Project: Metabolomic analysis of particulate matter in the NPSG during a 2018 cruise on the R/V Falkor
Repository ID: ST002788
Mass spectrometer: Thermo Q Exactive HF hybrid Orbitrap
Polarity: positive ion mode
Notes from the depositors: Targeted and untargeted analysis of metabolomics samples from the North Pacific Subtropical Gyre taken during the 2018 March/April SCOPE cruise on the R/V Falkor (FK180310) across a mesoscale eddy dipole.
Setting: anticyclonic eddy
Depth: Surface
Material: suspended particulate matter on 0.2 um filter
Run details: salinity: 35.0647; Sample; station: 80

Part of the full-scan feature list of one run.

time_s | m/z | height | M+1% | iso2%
472 | 183.138 | 7.5e4 | - | -
472 | 112.084 | 6.3e4 | - | -
472 | 303.937 | 6.2e4 | - | -
472 | 153.127 | 6.2e4 | - | -
472 | 251.985 | 6.1e4 | - | -
472 | 241.003 | 6.0e4 | - | -
472 | 153.066 | 5.6e4 | - | -
472 | 97.040 | 5.4e4 | - | -
472 | 128.107 | 5.1e4 | - | -
472 | 88.040 | 4.5e4 | - | -
472 | 152.047 | 4.5e4 | - | -
472 | 84.081 | 4.3e4 | - | -
472 | 279.159 | 4.2e4 | - | -
473 | 201.039 | 5.7e4 | - | -
473 | 112.040 | 5.4e4 | - | -
473 | 278.212 | 5.0e4 | - | -
475 | 152.082 | 5.5e4 | - | -
476 | 115.557 | 5.8e4 | - | -
476 | 96.045 | 4.7e4 | - | -
476 | 105.043 | 4.5e4 | - | -
477 | 283.282 | 4.9e4 | - | -
478 | 244.912 | 6.8e4 | - | -
478 | 85.029 | 4.4e4 | - | -
478 | 151.042 | 1.2e5 | - | -
478 | 242.021 | 8.9e4 | - | -
478 | 80.948 | 8.2e4 | - | -
478 | 87.056 | 5.7e4 | - | -
479 | 229.154 | 7.1e4 | - | -
479 | 95.546 | 4.3e4 | - | -
480 | 200.994 | 1.3e5 | - | -
480 | 247.166 | 5.7e4 | - | -
480 | 168.052 | 5.2e4 | - | -
480 | 337.205 | 5.1e4 | - | -
480 | 313.143 | 4.9e4 | - | -
481 | 198.930 | 8.5e4 | - | -
481 | 214.943 | 6.4e4 | - | -
481 | 216.940 | 5.7e4 | - | -
481 | 290.269 | 4.6e4 | - | -
483 | 94.546 | 3.2e5 | - | -
483 | 145.001 | 4.9e4 | - | -
484 | 239.957 | 3.2e5 | - | -
484 | 237.959 | 2.2e5 | - | -
484 | 148.043 | 1.0e5 | - | -
484 | 183.037 | 8.8e4 | - | -
484 | 242.914 | 5.8e4 | - | -
484 | 800.966 | 4.9e4 | - | -
484 | 255.934 | 4.8e4 | - | -
484 | 338.217 | 4.3e4 | - | -
484 | 82.053 | 4.2e4 | - | -
486 | 251.164 | 4.9e4 | - | -
487 | 198.997 | 2.1e5 | - | -
487 | 95.049 | 7.7e4 | - | -
487 | 196.933 | 6.2e4 | - | -
487 | 117.102 | 6.0e4 | - | -
487 | 96.045 | 4.6e4 | - | -
487 | 210.907 | 4.5e4 | - | -
488 | 241.954 | 1.0e5 | - | -
488 | 257.989 | 1.3e5 | - | -
489 | 391.284 | 5.1e4 | - | -
490 | 178.123 | 1.3e5 | - | -
490 | 763.008 | 1.2e5 | - | -
490 | 335.877 | 7.9e4 | - | -
490 | 185.034 | 5.6e4 | - | -
490 | 315.180 | 5.0e4 | - | -
490 | 127.050 | 4.3e4 | - | -
490 | 263.910 | 4.3e4 | - | -
491 | 63.027 | 2.9e5 | - | -
491 | 157.170 | 2.0e5 | - | -
491 | 134.643 | 9.1e4 | - | -
491 | 135.454 | 7.3e4 | - | -
491 | 152.057 | 6.5e4 | - | -
491 | 249.936 | 5.8e4 | - | -
491 | 268.154 | 5.7e4 | - | -
491 | 216.963 | 5.4e4 | - | -
491 | 227.296 | 4.9e4 | - | -
492 | 73.029 | 5.8e4 | - | -
492 | 325.201 | 5.1e4 | - | -
492 | 88.040 | 4.4e4 | - | -
493 | 182.081 | 1.5e5 | - | -
493 | 251.933 | 7.3e4 | - | -
493 | 331.882 | 5.6e4 | - | -
493 | 227.933 | 5.6e4 | - | -
493 | 167.143 | 5.1e4 | - | -
495 | 761.010 | 2.4e5 | - | -
495 | 271.129 | 2.0e5 | - | -
495 | 223.063 | 6.0e4 | - | -
495 | 157.939 | 5.3e4 | - | -
496 | 759.014 | 3.4e5 | - | -
496 | 755.020 | 3.2e5 | - | -
496 | 138.047 | 2.0e5 | - | -
496 | 160.133 | 1.5e5 | - | -
496 | 753.022 | 1.5e5 | - | -
496 | 333.879 | 9.3e4 | - | -
496 | 114.055 | 6.4e4 | - | -
496 | 272.185 | 5.8e4 | - | -
496 | 318.155 | 4.6e4 | - | -
497 | 259.987 | 1.2e5 | - | -
497 | 383.997 | 8.6e4 | - | -
497 | 418.243 | 4.9e4 | - | -
497 | 89.071 | 4.7e4 | - | -
497 | 147.117 | 4.7e4 | - | -
498 | 191.074 | 7.0e4 | - | -
498 | 158.118 | 5.5e4 | - | -
498 | 192.138 | 5.3e4 | - | -
498 | 167.047 | 4.3e4 | - | -
499 | 137.054 | 6.8e4 | - | -
499 | 95.049 | 6.2e4 | - | -
499 | 183.037 | 5.8e4 | - | -
499 | 765.005 | 5.6e4 | - | -
499 | 96.045 | 5.2e4 | - | -
499 | 251.128 | 4.5e4 | - | -
499 | 94.546 | 3.2e5 | - | -
499 | 138.027 | 4.4e4 | - | -
500 | 161.033 | 6.1e4 | - | -
500 | 253.180 | 4.8e4 | - | -
501 | 382.000 | 8.7e4 | - | -
501 | 130.069 | 8.3e4 | - | -
501 | 97.040 | 5.0e4 | - | -
502 | 242.223 | 1.6e5 | - | -
502 | 385.994 | 5.2e4 | - | -
502 | 114.987 | 5.1e4 | - | -
502 | 490.004 | 4.9e4 | - | -
503 | 200.962 | 1.7e5 | - | -
503 | 163.112 | 4.9e4 | - | -
503 | 82.053 | 4.3e4 | - | -
504 | 199.133 | 5.3e4 | - | -
504 | 408.223 | 5.2e4 | - | -
504 | 105.043 | 4.8e4 | - | -
505 | 126.103 | 4.8e4 | - | -
505 | 152.082 | 4.4e4 | - | -
505 | 185.154 | 4.2e4 | - | -
505 | 147.117 | 4.2e4 | - | -
506 | 714.028 | 1.2e5 | - | -
507 | 95.546 | 4.9e4 | - | -
507 | 273.133 | 4.7e4 | - | -
509 | 225.148 | 4.8e4 | - | -
510 | 222.991 | 5.2e4 | - | -
511 | 88.113 | 3.1e5 | - | -
511 | 125.045 | 4.7e4 | - | -
511 | 164.107 | 4.5e4 | - | -
511 | 272.185 | 4.5e4 | - | -
512 | 143.154 | 9.6e4 | - | -
512 | 151.042 | 7.1e4 | - | -
512 | 167.070 | 5.1e4 | - | -
512 | 311.185 | 5.0e4 | - | -
512 | 241.107 | 4.8e4 | - | -
513 | 94.546 | 3.0e5 | - | -
514 | 736.039 | 4.5e4 | - | -
516 | 90.061 | 4.4e4 | - | -
518 | 95.049 | 5.5e4 | - | -
518 | 303.903 | 4.8e4 | - | -
518 | 121.065 | 4.6e4 | - | -
518 | 273.133 | 4.2e4 | - | -
519 | 168.044 | 4.4e4 | - | -
521 | 183.996 | 7.6e4 | - | -
521 | 575.034 | 6.1e4 | - | -
521 | 138.055 | 5.2e4 | - | -
521 | 113.071 | 4.2e4 | - | -
523 | 346.222 | 4.5e4 | - | -
523 | 186.971 | 6.3e4 | - | -
523 | 225.207 | 5.4e4 | - | -
523 | 724.013 | 4.8e4 | - | -
523 | 95.049 | 4.6e4 | - | -
525 | 159.076 | 8.0e4 | - | -
525 | 279.950 | 5.3e4 | - | -
528 | 94.546 | 3.4e5 | - | -
528 | 134.081 | 1.2e5 | - | -
528 | 145.061 | 4.8e4 | - | -
528 | 185.034 | 4.6e4 | - | -
529 | 259.129 | 2.7e5 | - | -
529 | 97.040 | 4.6e4 | - | -
530 | 149.063 | 1.9e5 | - | -
530 | 151.035 | 4.9e4 | - | -
530 | 258.134 | 4.6e4 | - | -
530 | 95.048 | 4.5e4 | - | -
531 | 87.045 | 8.7e4 | - | -
531 | 129.139 | 6.6e4 | - | -
531 | 368.496 | 5.2e4 | - | -
531 | 225.123 | 4.6e4 | - | -
531 | 141.067 | 4.4e4 | - | -
531 | 228.159 | 4.4e4 | - | -
532 | 147.100 | 1.6e5 | - | -
532 | 498.057 | 8.0e4 | - | -
532 | 735.042 | 6.5e4 | - | -
532 | 148.097 | 4.3e4 | - | -
533 | 422.547 | 4.5e4 | - | -
533 | 101.079 | 4.4e4 | - | -
535 | 289.139 | 1.1e5 | - | -
535 | 144.113 | 5.0e4 | - | -
536 | 165.132 | 3.5e5 | - | -
538 | 90.055 | 1.3e5 | - | -
539 | 198.149 | 4.6e4 | - | -
539 | 216.015 | 4.5e4 | - | -
539 | 157.939 | 4.5e4 | - | -
540 | 198.965 | 2.7e5 | - | -
540 | 716.024 | 2.5e5 | - | -
540 | 358.510 | 9.5e4 | - | -
540 | 580.558 | 7.4e4 | - | -
540 | 527.555 | 5.4e4 | - | -
540 | 104.049 | 5.3e4 | - | -
540 | 236.926 | 5.2e4 | - | -
540 | 299.909 | 4.5e4 | - | -
541 | 86.061 | 5.1e4 | - | -
541 | 605.562 | 4.5e4 | - | -
542 | 227.295 | 4.7e4 | - | -
542 | 725.048 | 4.4e4 | - | -
542 | 271.154 | 4.4e4 | - | -
543 | 75.094 | 1.4e5 | - | -
543 | 189.123 | 5.6e4 | - | -
543 | 116.071 | 5.0e4 | - | -
543 | 141.067 | 4.5e4 | - | -
545 | 160.108 | 9.2e4 | - | -
545 | 170.951 | 4.5e4 | - | -
545 | 186.112 | 4.4e4 | - | -
546 | 115.123 | 1.8e5 | - | -
546 | 192.123 | 1.4e5 | - | -
547 | 600.020 | 1.3e5 | - | -
547 | 329.134 | 9.3e4 | - | -
547 | 606.560 | 5.5e4 | - | -
548 | 195.069 | 1.2e5 | - | -
548 | 115.557 | 7.0e4 | - | -
548 | 192.138 | 4.5e4 | - | -
549 | 313.545 | 2.1e5 | - | -
549 | 175.108 | 5.7e4 | - | -
549 | 191.074 | 5.2e4 | - | -
549 | 469.559 | 4.7e4 | - | -
549 | 96.045 | 4.2e4 | - | -
550 | 71.038 | 1.8e5 | - | -
550 | 368.546 | 6.1e4 | - | -
550 | 309.551 | 5.7e4 | - | -
550 | 438.014 | 5.0e4 | - | -
551 | 337.051 | 2.7e5 | - | -
551 | 556.554 | 4.6e4 | - | -
552 | 122.071 | 1.1e5 | - | -
552 | 140.082 | 5.2e4 | - | -
552 | 507.045 | 5.0e4 | - | -
553 | 269.125 | 2.6e5 | - | -
553 | 524.560 | 9.5e4 | - | -
553 | 148.061 | 4.9e4 | - | -
553 | 93.070 | 4.2e4 | - | -
554 | 186.160 | 3.4e5 | - | -
554 | 365.550 | 2.7e5 | - | -
554 | 549.065 | 2.4e5 | - | -
554 | 558.051 | 1.4e5 | 27 | -
554 | 875.569 | 1.1e5 | - | -
554 | 474.552 | 1.0e5 | - | -
554 | 390.054 | 1.0e5 | - | -
554 | 740.566 | 9.1e4 | 73 | -
554 | 502.051 | 8.4e4 | - | -
554 | 60.081 | 8.3e4 | - | -
554 | 739.568 | 8.2e4 | - | -
554 | 526.556 | 8.1e4 | - | -
554 | 873.572 | 8.0e4 | - | -
554 | 194.129 | 7.2e4 | - | -
554 | 105.104 | 7.0e4 | - | -
554 | 183.160 | 6.7e4 | - | -
554 | 722.051 | 6.5e4 | - | -
554 | 605.562 | 4.7e4 | - | -
554 | 143.118 | 4.7e4 | - | -
555 | 662.061 | 3.7e5 | - | -
555 | 417.555 | 3.4e5 | - | -
555 | 344.041 | 2.7e5 | - | -
555 | 311.548 | 2.6e5 | - | -
555 | 366.549 | 2.4e5 | - | -
555 | 553.558 | 2.1e5 | - | -
555 | 505.048 | 2.0e5 | - | -
555 | 554.557 | 1.5e5 | - | -
555 | 394.048 | 1.4e5 | - | -
555 | 90.092 | 1.2e5 | - | -
555 | 610.055 | 1.2e5 | - | -
555 | 498.057 | 9.8e4 | - | -
555 | 654.072 | 8.2e4 | - | -
555 | 204.123 | 7.7e4 | - | -
555 | 764.021 | 7.1e4 | - | -
555 | 578.562 | 7.0e4 | - | -
555 | 602.068 | 5.8e4 | - | -
555 | 95.047 | 5.8e4 | - | -
555 | 581.556 | 4.5e4 | - | -
555 | 361.505 | 4.2e4 | - | -
555 | 723.052 | 2.2e5 | - | -
555 | 720.055 | 2.0e5 | - | -
555 | 552.559 | 1.9e5 | - | -
555 | 708.074 | 1.6e5 | - | -
555 | 472.555 | 1.6e5 | - | -
555 | 184.144 | 1.5e5 | - | -
555 | 715.565 | 1.5e5 | - | -
555 | 551.561 | 1.5e5 | - | -
555 | 232.044 | 1.4e5 | - | -
555 | 140.107 | 1.0e5 | - | -
555 | 821.070 | 9.9e4 | - | -
555 | 874.571 | 8.8e4 | - | -
555 | 710.570 | 8.2e4 | - | -
555 | 105.091 | 8.0e4 | - | -
555 | 823.066 | 7.9e4 | - | -
555 | 871.576 | 6.2e4 | - | -
555 | 165.113 | 4.4e4 | - | -
557 | 201.123 | 3.2e5 | - | -
557 | 103.051 | 2.9e5 | - | -
557 | 557.053 | 2.2e5 | - | -
557 | 289.041 | 2.1e5 | - | -
557 | 601.018 | 1.6e5 | - | -
557 | 555.555 | 1.4e5 | - | -
557 | 88.064 | 1.3e5 | - | -
557 | 172.144 | 1.1e5 | - | -
557 | 360.507 | 8.8e4 | - | -
557 | 440.012 | 6.5e4 | - | -
557 | 737.571 | 5.2e4 | - | -
557 | 871.078 | 3.3e5 | - | -
557 | 312.547 | 2.8e5 | - | -
557 | 364.552 | 2.6e5 | - | -
557 | 341.045 | 2.4e5 | - | -
557 | 134.118 | 1.9e5 | - | -
557 | 392.051 | 1.9e5 | - | -
557 | 870.079 | 1.8e5 | - | -
557 | 87.092 | 1.8e5 | - | -
557 | 711.570 | 1.5e5 | - | -
557 | 416.556 | 1.5e5 | - | -
557 | 144.113 | 1.5e5 | - | -
557 | 86.097 | 1.4e5 | - | -
557 | 110.060 | 1.2e5 | - | -
557 | 470.558 | 9.7e4 | - | -
557 | 422.547 | 9.4e4 | - | -
557 | 138.102 | 8.8e4 | - | -
557 | 525.558 | 8.1e4 | - | -
558 | 73.077 | 3.6e5 | - | -
558 | 130.098 | 3.6e5 | - | -
558 | 608.059 | 3.4e5 | - | -
558 | 603.065 | 2.7e5 | - | -
558 | 111.039 | 2.4e5 | - | -
558 | 713.567 | 2.2e5 | - | -
558 | 310.550 | 2.1e5 | - | -
558 | 126.103 | 2.0e5 | - | -
558 | 109.076 | 1.9e5 | - | -
558 | 88.087 | 1.3e5 | - | -
558 | 85.077 | 1.3e5 | - | -
558 | 170.140 | 1.1e5 | - | -
558 | 99.092 | 1.1e5 | - | -
558 | 869.080 | 8.3e4 | - | -
558 | 475.551 | 5.6e4 | - | -
558 | 603.015 | 5.3e4 | - | -
558 | 500.005 | 4.5e4 | - | -
558 | 98.060 | 4.2e4 | - | -
559 | 604.064 | 3.2e5 | - | -
559 | 128.118 | 2.3e5 | - | -
559 | 712.568 | 2.3e5 | - | -
559 | 664.058 | 1.8e5 | - | -
559 | 761.027 | 1.6e5 | - | -
559 | 443.057 | 1.5e5 | - | -
559 | 760.028 | 1.5e5 | - | -
559 | 214.017 | 1.4e5 | - | -
559 | 112.087 | 1.3e5 | - | -
559 | 599.021 | 1.2e5 | - | -
559 | 114.103 | 1.2e5 | - | -
559 | 548.065 | 1.1e5 | - | -
559 | 230.047 | 1.1e5 | - | -
559 | 759.030 | 1.1e5 | - | -
559 | 819.072 | 9.7e4 | - | -
559 | 872.574 | 9.0e4 | - | -
559 | 817.075 | 8.1e4 | - | -
559 | 139.098 | 7.6e4 | - | -
559 | 73.035 | 7.5e4 | - | -
559 | 601.069 | 7.4e4 | - | -
559 | 738.570 | 6.2e4 | - | -
559 | 469.559 | 6.1e4 | - | -
559 | 90.061 | 5.5e4 | - | -
559 | 725.049 | 4.7e4 | - | -
559 | 484.976 | 4.2e4 | - | -
560 | 156.978 | 3.4e5 | - | -
560 | 722.016 | 2.7e5 | - | -
560 | 343.005 | 2.1e5 | - | -
560 | 86.072 | 1.8e5 | - | -
560 | 345.003 | 1.7e5 | - | -
560 | 181.999 | 1.2e5 | - | -
560 | 611.054 | 1.1e5 | - | -
560 | 555.533 | 8.3e4 | - | -
560 | 121.076 | 7.4e4 | - | -
560 | 167.958 | 6.5e4 | - | -
560 | 127.098 | 6.2e4 | - | -
560 | 104.049 | 5.6e4 | - | -
560 | 577.562 | 4.4e4 | - | -
561 | 60.058 | 3.8e5 | - | -
561 | 609.057 | 3.6e5 | - | -
561 | 117.114 | 2.9e5 | - | -
561 | 153.090 | 2.2e5 | - | -
561 | 471.556 | 1.9e5 | - | -
561 | 449.048 | 1.6e5 | - | -
561 | 473.553 | 1.5e5 | - | -
561 | 185.981 | 1.5e5 | - | -
561 | 500.054 | 1.3e5 | - | -
561 | 221.957 | 1.2e5 | - | -
561 | 580.559 | 8.3e4 | - | -
561 | 550.562 | 7.9e4 | - | -
561 | 206.987 | 7.9e4 | - | -
561 | 325.966 | 6.7e4 | - | -
561 | 608.558 | 5.3e4 | - | -
561 | 488.970 | 5.1e4 | - | -
562 | 420.550 | 3.4e5 | - | -
562 | 714.566 | 1.9e5 | - | -
562 | 363.553 | 1.5e5 | - | -
562 | 762.025 | 1.4e5 | 71 | -
